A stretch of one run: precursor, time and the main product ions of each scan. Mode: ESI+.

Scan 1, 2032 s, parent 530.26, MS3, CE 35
413.2234 <0.06>;
484.1841 <0.06>;
494.2338 <0.13>;
502.3749 <0.09>;
512.2673 <1.00>

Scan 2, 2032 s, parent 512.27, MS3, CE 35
316.2103 <0.08>;
352.0980 <0.07>;
395.2292 <0.22>;
399.2388 <0.08>;
413.1049 <0.87>;
466.2163 <0.13>;
467.3135 <0.06>;
484.1653 <0.41>;
493.7285 <0.06>;
494.3846 <1.00>

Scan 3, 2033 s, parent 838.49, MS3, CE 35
551.4022 <0.05>;
638.4279 <0.05>;
703.3016 <0.04>;
802.3989 <0.11>;
803.4755 <0.11>;
820.4789 <1.00>;
821.4554 <0.45>

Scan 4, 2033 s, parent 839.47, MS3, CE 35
437.3809 <0.05>;
776.3589 <0.04>;
793.3163 <0.05>;
794.3157 <0.05>;
802.3508 <0.09>;
803.3726 <0.18>;
804.5535 <0.05>;
820.4377 <0.78>;
821.4705 <1.00>;
822.4746 <0.23>

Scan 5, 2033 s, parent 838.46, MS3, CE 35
551.3812 <0.05>;
794.5445 <0.05>;
802.3881 <0.15>;
803.3949 <0.09>;
820.4841 <1.00>;
821.5356 <0.34>

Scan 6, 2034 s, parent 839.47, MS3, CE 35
437.2921 <0.04>;
551.4210 <0.05>;
634.4055 <0.05>;
733.4349 <0.04>;
802.4280 <0.11>;
803.5254 <0.20>;
810.3694 <0.04>;
820.4583 <0.84>;
821.5403 <1.00>;
822.5779 <0.27>

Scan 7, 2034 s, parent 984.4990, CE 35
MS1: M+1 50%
524.3106 <0.07>;
638.3869 <0.07>;
739.4927 <0.10>;
800.4939 <0.13>;
802.4844 <0.09>;
820.4514 <0.53>;
821.4860 <0.21>;
838.4567 <1.00>;
966.5452 <0.17>;
967.5237 <0.12>

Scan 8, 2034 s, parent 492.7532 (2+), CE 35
147.0145 <0.06>;
419.6792 <0.05>;
461.2759 <0.10>;
483.9419 <0.20>;
524.3084 <0.14>;
638.3876 <0.07>;
820.5151 <0.04>;
838.4719 <1.00>

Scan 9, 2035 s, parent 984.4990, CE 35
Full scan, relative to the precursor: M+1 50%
739.4360 <0.10>;
800.4655 <0.12>;
802.5276 <0.07>;
803.5514 <0.09>;
820.4999 <0.46>;
821.4705 <0.38>;
838.4661 <1.00>;
839.5757 <0.38>;
966.5459 <0.13>;
967.5513 <0.13>

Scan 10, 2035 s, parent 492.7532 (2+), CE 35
146.9938 <0.06>;
461.2856 <0.12>;
484.0345 <0.26>;
524.3306 <0.14>;
638.3741 <0.09>;
739.4639 <0.06>;
820.4646 <0.04>;
838.4699 <1.00>;
839.5198 <0.33>

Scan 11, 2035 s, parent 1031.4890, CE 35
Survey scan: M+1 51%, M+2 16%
459.3486 <0.70>;
573.4022 <0.14>;
771.4240 <0.08>;
830.5435 <0.15>;
845.4664 <1.00>;
848.4788 <0.66>;
866.4746 <0.85>;
884.4259 <1.00>;
995.4464 <0.34>;
1013.5128 <0.28>

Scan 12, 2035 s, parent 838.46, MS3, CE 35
551.4598 <0.08>;
652.5551 <0.05>;
802.4714 <0.14>;
803.5571 <0.07>;
820.4677 <1.00>;
821.4416 <0.33>

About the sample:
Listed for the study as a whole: food metagenome, blank sample
Mass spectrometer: LTQ-FT (Thermo Fisher Scientific)
This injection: food: Yogurt; organism: food metagenome
Dataset: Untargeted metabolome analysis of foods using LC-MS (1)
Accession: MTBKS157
